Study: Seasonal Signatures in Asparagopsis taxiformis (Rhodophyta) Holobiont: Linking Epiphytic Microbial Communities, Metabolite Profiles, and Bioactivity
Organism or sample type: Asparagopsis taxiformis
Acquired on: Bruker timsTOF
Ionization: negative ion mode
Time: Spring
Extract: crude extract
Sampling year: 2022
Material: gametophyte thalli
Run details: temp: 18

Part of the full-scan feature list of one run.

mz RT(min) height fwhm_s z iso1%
441.2534 7.24 4.4e3 5 - -
295.2283 7.24 4.4e3 12 - -
435.2756 7.26 2.2e3 5 - -
415.2266 7.26 1.8e3 6 - -
326.2708 7.26 1.6e3 4 - -
485.2802 7.28 2.6e3 12 - -
204.9136 7.28 1.4e3 18 - -
647.1491 7.30 1.5e3 8 - -
126.9360 7.32 3.4e3 44 - -
411.2757 7.32 3.0e3 8 - -
653.3220 7.32 2.1e3 5 - -
383.2443 7.33 2.2e3 12 - -
312.9146 7.33 1.4e3 9 - -
144.9649 7.33 1.4e3 27 - -
469.2822 7.33 1.4e3 8 - -
299.2595 7.35 1.5e3 12 - -
697.3398 7.37 4.2e3 5 - -
225.1861 7.39 4.5e3 9 - -
602.3468 7.39 4.2e3 6 - -
699.3810 7.39 3.2e3 5 - -
689.3521 7.39 2.3e3 5 - -
323.2592 7.42 3.0e3 7 - -
686.9257 7.42 1.7e3 10 - -
483.1730 7.44 5.2e3 7 - -
379.1924 7.44 4.0e3 6 - -
485.1676 7.44 3.4e3 7 - -
688.9213 7.44 2.6e3 12 - -
463.1750 7.44 2.3e3 5 - -
706.9233 7.46 4.5e3 11 1 32
529.1200 7.46 3.4e3 6 - -
243.1968 7.48 5.4e3 56 - -
642.9739 7.48 4.0e3 12 - -
628.9800 7.48 3.6e3 12 - -
447.1400 7.48 3.2e3 11 - -
527.1216 7.48 2.3e3 5 - -
210.8870 7.48 1.9e3 5 - -
208.9079 7.48 1.5e3 9 - -
331.2289 7.48 1.2e3 6 - -
397.2370 7.48 1.2e3 5 - -
469.1220 7.50 4.1e3 9 - -
653.3031 7.50 3.0e3 5 - -
457.7414 7.50 2.8e3 18 - -
485.2889 7.50 2.6e3 6 - -
644.9719 7.50 2.6e3 14 - -
313.2386 7.50 2.2e3 63 - -
501.3908 7.50 2.1e3 6 - -
573.0709 7.50 1.9e3 5 - -
630.9774 7.50 1.2e3 6 - -
437.2913 7.52 4.0e3 5 - -
595.0446 7.52 3.5e3 6 - -
597.0408 7.52 2.9e3 6 - -
593.0474 7.52 2.7e3 5 - -
517.3858 7.52 2.2e3 6 - -
396.3120 7.52 2.2e3 7 - -
253.2174 7.52 1.9e3 20 - -
418.2935 7.52 1.6e3 7 - -
649.1647 7.52 1.3e3 7 - -
511.2896 7.54 2.0e3 4 - -
709.1849 7.55 1.7e3 8 - -
354.3014 7.57 2.3e3 5 - -
452.2782 7.59 3.6e3 7 - -
136.8920 7.59 1.1e3 11 - -
369.3007 7.60 3.0e3 6 - -
478.2942 7.66 3.5e3 10 - -
321.2439 7.66 2.7e3 10 - -
662.1517 7.66 2.6e3 12 - -
419.1515 7.66 2.1e3 47 - -
367.1640 7.68 1.2e3 6 - -
371.3168 7.72 2.1e3 6 - -
380.3173 7.72 2.1e3 5 - -
425.2581 7.74 4.5e3 5 - -
896.7832 7.74 3.6e3 11 - -
898.7815 7.74 2.4e3 11 - -
515.0632 7.74 2.1e3 11 - -
772.8674 7.74 1.8e3 7 - -
517.0599 7.74 1.4e3 6 - -
413.2915 7.76 2.9e3 5 - -
804.8482 7.76 1.6e3 5 - -
368.3172 7.77 4.5e3 6 - -
321.2106 7.77 3.9e3 5 - -
764.2198 7.77 2.5e3 9 - -
753.3288 7.79 2.9e3 6 - -
469.2846 7.79 2.7e3 6 - -
708.9390 7.79 2.1e3 9 - -
471.7568 7.79 1.8e3 10 - -
263.1658 7.81 3.4e3 5 - -
736.9252 7.83 2.7e3 11 - -
136.8921 7.83 1.2e3 7 - -
711.2017 7.84 3.6e3 5 - -
644.9890 7.84 2.4e3 11 - -
651.1803 7.84 2.3e3 4 - -
646.9877 7.84 1.6e3 9 - -
580.3624 7.86 2.7e3 11 - -
269.2126 7.88 2.1e3 46 - -
540.3677 7.90 3.5e3 6 - -
694.9350 7.92 5.0e3 6 - -
692.9376 7.92 4.5e3 6 - -
696.9329 7.92 3.4e3 5 - -
690.9396 7.92 1.9e3 11 - -
134.9734 7.92 1.3e3 21 - -
327.2907 7.94 3.5e3 5 - -
409.2961 7.96 2.2e3 8 - -
333.2440 7.96 1.7e3 24 - -
351.7803 7.98 4.7e3 6 - -
353.7787 7.98 3.7e3 6 - -
887.4831 7.98 2.6e3 11 1 54
383.1749 7.98 1.6e3 22 - -
529.2969 8.01 4.0e3 5 - -
253.0932 8.01 2.0e3 21 - -
447.2749 8.04 5.2e3 5 - -
367.1634 8.04 1.6e3 26 - -
485.7732 8.06 1.6e3 10 - -
144.9649 8.08 1.3e3 27 - -
419.2572 8.10 4.5e3 5 - -
250.1451 8.12 4.4e3 4 - -
787.2918 8.12 2.6e3 5 - -
265.2178 8.13 2.5e3 7 - -
327.2910 8.15 1.6e3 8 - -
678.5539 8.15 1.2e3 7 - -
511.3606 8.15 1.1e3 12 - -
210.8877 8.17 2.7e3 6 - -
517.3392 8.17 2.7e3 6 - -
577.3605 8.17 2.4e3 6 - -
429.2473 8.17 2.2e3 74 - -
524.7889 8.17 1.1e3 7 - -
489.2696 8.17 1.1e3 12 - -
461.3308 8.19 2.6e3 7 - -
770.8797 8.23 1.2e3 8 - -
666.0599 8.25 4.8e3 5 - -
583.5132 8.25 4.6e3 9 1 39
601.0115 8.25 4.3e3 5 - -
433.2996 8.25 3.7e3 5 - -
559.4224 8.25 2.1e3 6 - -
321.2053 8.25 1.9e3 8 - -
405.2817 8.27 2.8e3 8 - -
732.8946 8.27 1.7e3 13 - -
221.1550 8.29 1.5e3 10 - -
563.0166 8.31 3.9e3 13 1 39
521.0496 8.31 2.7e3 10 - -
903.4342 8.33 4.2e3 5 - -
523.0469 8.33 2.0e3 9 - -
184.8639 8.36 4.5e3 44 - -
186.8606 8.36 1.5e3 31 - -
443.1417 8.38 2.2e3 51 - -
345.2831 8.38 1.6e3 40 - -
456.2304 8.40 5.2e3 7 2 54
499.7879 8.40 1.5e3 8 - -
609.4375 8.44 1.9e3 5 - -
511.3277 8.46 1.8e3 19 - -
415.0904 8.49 4.6e3 6 - -
475.3460 8.49 3.8e3 6 - -
451.0682 8.49 3.1e3 6 - -
726.8871 8.51 2.9e3 16 - -
672.4868 8.51 2.8e3 6 - -
272.2318 8.51 2.5e3 62 - -
724.8902 8.54 4.9e3 14 - -
706.8884 8.54 3.6e3 12 - -
371.1550 8.54 3.2e3 10 - -
687.9600 8.54 3.1e3 13 - -
628.9595 8.54 3.0e3 10 - -
689.9574 8.54 2.1e3 10 - -
704.8911 8.54 2.1e3 14 - -
373.1520 8.54 1.9e3 6 - -
708.8861 8.54 1.8e3 6 - -
403.2885 8.54 1.4e3 51 - -
525.3434 8.57 3.0e3 30 - -
242.7903 8.57 1.8e3 54 - -
240.7925 8.57 1.3e3 10 - -
433.3324 8.59 2.5e3 8 - -
210.8872 8.59 2.3e3 5 - -
239.2020 8.59 1.3e3 6 - -
732.8949 8.62 3.2e3 21 - -
188.9053 8.62 2.5e3 12 - -
270.2524 8.62 2.5e3 25 - -
172.9580 8.62 1.5e3 28 - -
860.8072 8.64 2.8e3 15 - -
800.8974 8.64 2.2e3 17 - -
361.2748 8.64 2.0e3 10 - -
585.8607 8.64 1.6e3 6 - -
824.8102 8.66 4.0e3 8 - -
822.8129 8.66 2.9e3 8 - -
533.0289 8.66 1.9e3 5 - -
768.8720 8.66 1.8e3 18 - -
826.8082 8.66 1.7e3 6 - -
916.7458 8.66 1.7e3 6 - -
770.8684 8.66 1.5e3 17 - -
764.9211 8.68 2.2e3 17 - -
523.0656 8.70 2.4e3 9 - -
802.8955 8.70 1.5e3 8 - -
513.8028 8.72 1.6e3 9 - -
489.0858 8.72 1.5e3 7 - -
487.0885 8.74 5.0e3 10 - -
395.2443 8.74 4.7e3 6 - -
198.8401 8.74 2.3e3 45 - -
565.0317 8.74 2.2e3 14 - -
154.9476 8.74 1.4e3 39 - -
467.1042 8.77 3.0e3 9 - -
365.2181 8.77 2.9e3 31 - -
196.8429 8.80 4.2e3 22 - -
341.2703 8.80 3.7e3 7 - -
781.4667 8.80 2.3e3 20 - -
756.8890 8.82 1.7e3 10 - -
534.3030 8.85 5.1e3 7 - -
350.3072 8.85 5.1e3 14 - -
297.2439 8.85 2.3e3 64 - -
414.3231 8.85 1.8e3 7 - -
672.4886 8.87 4.6e3 14 - -
144.9648 8.87 1.8e3 55 - -
736.9749 8.87 1.5e3 6 - -
708.9034 8.87 1.3e3 8 - -
621.4054 8.94 3.9e3 9 - -
754.8924 8.94 2.7e3 14 - -
373.2032 8.94 2.6e3 7 - -
758.9113 8.94 2.6e3 11 - -
857.4979 8.94 2.2e3 24 - -
255.7014 8.97 5.0e3 7 - -
255.6569 8.97 4.8e3 7 - -
896.5420 8.97 4.6e3 9 - -
293.2492 8.97 4.3e3 9 - -
313.1922 8.97 4.2e3 7 - -
345.0727 8.97 3.7e3 11 - -
355.2129 8.97 3.6e3 7 - -
897.8113 8.97 2.7e3 7 - -
238.9124 8.97 2.3e3 52 - -
411.2587 8.97 1.9e3 41 - -
425.1857 8.97 1.7e3 32 - -
355.3222 9.00 2.0e3 9 - -
527.8187 9.00 1.8e3 16 - -
467.2321 9.03 4.4e3 74 1 44
331.2878 9.03 3.6e3 48 - -
411.1698 9.03 2.6e3 30 - -
715.4272 9.03 2.3e3 7 - -
640.3030 9.09 4.5e3 42 1 30
476.2759 9.09 2.8e3 35 - -
405.0372 9.09 2.0e3 24 - -
496.2823 9.12 2.7e3 38 - -
612.2724 9.12 2.2e3 17 - -
621.0140 9.15 5.0e3 8 - -
755.6407 9.15 4.5e3 9 1 54
186.9264 9.15 4.4e3 9 - -
716.9005 9.15 3.8e3 9 - -
349.2368 9.15 3.5e3 9 - -
689.5230 9.15 2.5e3 9 - -
947.3242 9.15 2.4e3 7 - -
623.0117 9.15 2.4e3 8 - -
678.6041 9.15 2.0e3 59 - -
419.1519 9.15 1.8e3 55 - -
448.2435 9.15 1.5e3 19 - -
236.9164 9.18 4.4e3 42 - -
837.4830 9.18 3.2e3 11 - -
488.2573 9.18 2.7e3 19 - -
640.4618 9.18 2.3e3 11 - -
748.9262 9.18 2.3e3 8 - -
983.4057 9.22 3.4e3 9 - -
332.2962 9.22 2.2e3 32 - -
556.3010 9.22 1.8e3 28 - -
680.3187 9.22 1.6e3 33 - -
714.5808 9.22 1.4e3 41 - -
572.5022 9.22 1.1e3 22 - -
869.5109 9.25 3.0e3 9 - -
575.3984 9.25 2.7e3 8 - -
702.3307 9.25 2.0e3 37 - -
783.4794 9.25 1.7e3 26 - -
218.8312 9.25 1.4e3 19 - -
541.8352 9.28 1.6e3 15 - -
880.7697 9.31 4.9e3 6 - -
788.8340 9.31 4.5e3 6 - -
786.8373 9.31 3.6e3 8 - -
624.9645 9.31 2.8e3 17 - -
221.1546 9.31 2.2e3 121 - -
124.9917 9.31 1.5e3 34 - -
910.7977 9.34 3.5e3 8 - -
912.7966 9.34 2.6e3 8 - -
574.4510 9.40 4.8e3 8 - -
380.7144 9.40 1.4e3 43 - -
599.5439 9.44 4.4e3 17 - -
586.4511 9.50 4.8e3 8 - -
469.2874 9.50 4.4e3 53 - -
313.0780 9.50 4.2e3 8 - -
165.0409 9.50 3.7e3 15 - -
616.4263 9.50 3.6e3 11 - -
668.4937 9.50 3.4e3 8 - -
455.2711 9.50 3.0e3 41 - -
637.4796 9.53 4.7e3 9 - -
555.8502 9.53 2.1e3 17 - -
297.2794 9.56 4.4e3 13 - -
713.4852 9.56 2.3e3 8 - -
776.8757 9.59 4.3e3 8 - -
333.2805 9.59 3.8e3 8 - -
904.7882 9.59 3.3e3 8 - -
470.9700 9.59 2.2e3 9 - -
122.9696 9.62 3.3e3 17 - -
614.4460 9.65 3.9e3 21 - -
717.4713 9.65 3.7e3 11 1 45
652.2871 9.65 3.0e3 9 - -
630.4420 9.65 2.9e3 11 - -
653.4279 9.65 2.8e3 15 - -
612.2715 9.65 2.4e3 9 - -
741.4706 9.65 2.4e3 9 - -
556.2688 9.65 1.8e3 56 - -
328.2859 9.69 3.4e3 15 - -
734.3095 9.69 2.1e3 13 - -
602.4476 9.72 4.8e3 8 - -
625.5599 9.72 2.4e3 13 - -
369.3013 9.78 4.0e3 9 - -
741.4513 9.78 3.1e3 21 - -
632.4577 9.81 4.6e3 7 - -
605.4454 9.81 4.1e3 9 - -
569.8660 9.81 1.9e3 11 - -
843.5274 9.84 3.1e3 7 - -
644.4576 9.84 1.9e3 11 - -
218.8312 9.84 1.3e3 8 - -
214.8349 9.84 1.1e3 15 - -
628.4627 9.88 2.7e3 9 - -
473.2821 9.88 2.6e3 24 - -
395.2440 9.88 2.6e3 7 - -
642.4794 9.88 1.9e3 9 - -
421.2811 9.88 1.8e3 103 - -
316.7399 9.88 1.1e3 15 - -
757.6563 9.91 5.4e3 7 - -
631.4604 9.91 2.1e3 15 - -
435.2969 9.91 1.8e3 114 - -
563.2490 9.91 1.7e3 26 - -
411.2574 9.91 1.5e3 47 - -
612.2722 9.94 3.8e3 9 - -
832.3239 9.94 3.3e3 43 1 44
238.9123 9.94 2.2e3 60 - -
625.5048 9.94 2.1e3 28 - -
818.3076 9.94 2.0e3 43 - -
677.2810 9.94 1.3e3 17 - -
488.2568 9.97 5.2e3 11 - -
801.4786 9.97 4.1e3 7 - -
391.0210 9.97 3.1e3 17 - -
405.0373 9.97 2.8e3 15 - -
668.4934 9.97 2.7e3 7 - -
693.4715 9.97 2.5e3 13 - -
448.2442 9.97 2.3e3 7 - -
678.2785 9.97 1.2e3 13 - -
332.2962 10.00 3.7e3 19 - -
496.2828 10.00 2.0e3 26 - -
476.2758 10.00 1.9e3 24 - -
517.2900 10.00 1.6e3 9 - -
639.5757 10.03 5.0e3 8 - -
619.4213 10.03 3.1e3 8 - -
351.2032 10.09 4.7e3 129 - -
845.5451 10.09 4.5e3 6 - -
452.2944 10.09 4.2e3 118 - -
665.4894 10.09 2.1e3 105 - -
589.4518 10.12 4.2e3 9 - -
555.2672 10.12 3.6e3 66 - -
583.8815 10.12 1.9e3 17 - -
653.5102 10.16 3.6e3 13 1 43
603.4659 10.16 1.7e3 23 - -
689.4874 10.16 1.4e3 9 - -
767.5306 10.19 5.3e3 13 1 44
218.8308 10.19 1.4e3 23 - -
626.2708 10.22 1.9e3 9 - -
214.8349 10.22 1.4e3 21 - -
575.4717 10.25 5.1e3 6 - -
989.3676 10.25 4.7e3 13 - -
965.3239 10.25 4.1e3 9 - -
967.3221 10.25 2.9e3 11 - -
975.3516 10.25 2.6e3 9 - -
991.3688 10.25 2.5e3 9 - -
395.3891 10.25 1.8e3 38 - -
623.4519 10.25 1.3e3 11 - -
311.2954 10.28 4.6e3 8 - -
328.2857 10.28 4.1e3 13 - -
721.2979 10.28 2.0e3 8 - -
915.5980 10.28 1.7e3 11 - -
680.2781 10.28 1.4e3 54 - -
216.8332 10.31 2.6e3 168 - -
736.2873 10.31 1.4e3 11 - -
344.2798 10.31 1.4e3 11 - -
771.5173 10.34 5.3e3 13 1 53
743.4653 10.34 3.8e3 30 - -
736.5273 10.34 1.2e3 9 - -
696.5242 10.38 3.3e3 9 1 53
760.6196 10.38 1.3e3 11 - -
226.8308 10.38 1.3e3 25 - -
755.5275 10.41 3.1e3 53 - -
733.5018 10.41 1.7e3 8 - -
469.2289 10.41 1.3e3 11 - -
746.3449 10.44 3.9e3 28 - -
631.4611 10.44 2.8e3 17 - -
684.2937 10.44 1.4e3 8 - -
770.4903 10.47 4.9e3 11 - -
585.3598 10.47 3.2e3 77 - -
658.4798 10.47 3.0e3 17 - -
732.3302 10.47 2.4e3 36 - -
601.3550 10.47 1.8e3 59 - -
121.0296 10.47 1.4e3 47 - -
447.2355 10.47 1.3e3 11 - -
489.3796 10.47 1.3e3 30 - -
699.4228 10.50 5.2e3 8 - -
739.4694 10.50 2.7e3 29 - -
731.4371 10.50 2.6e3 53 1 60
585.5277 10.50 1.8e3 19 - -
719.9873 10.50 1.5e3 11 - -
661.5784 10.50 1.3e3 8 - -
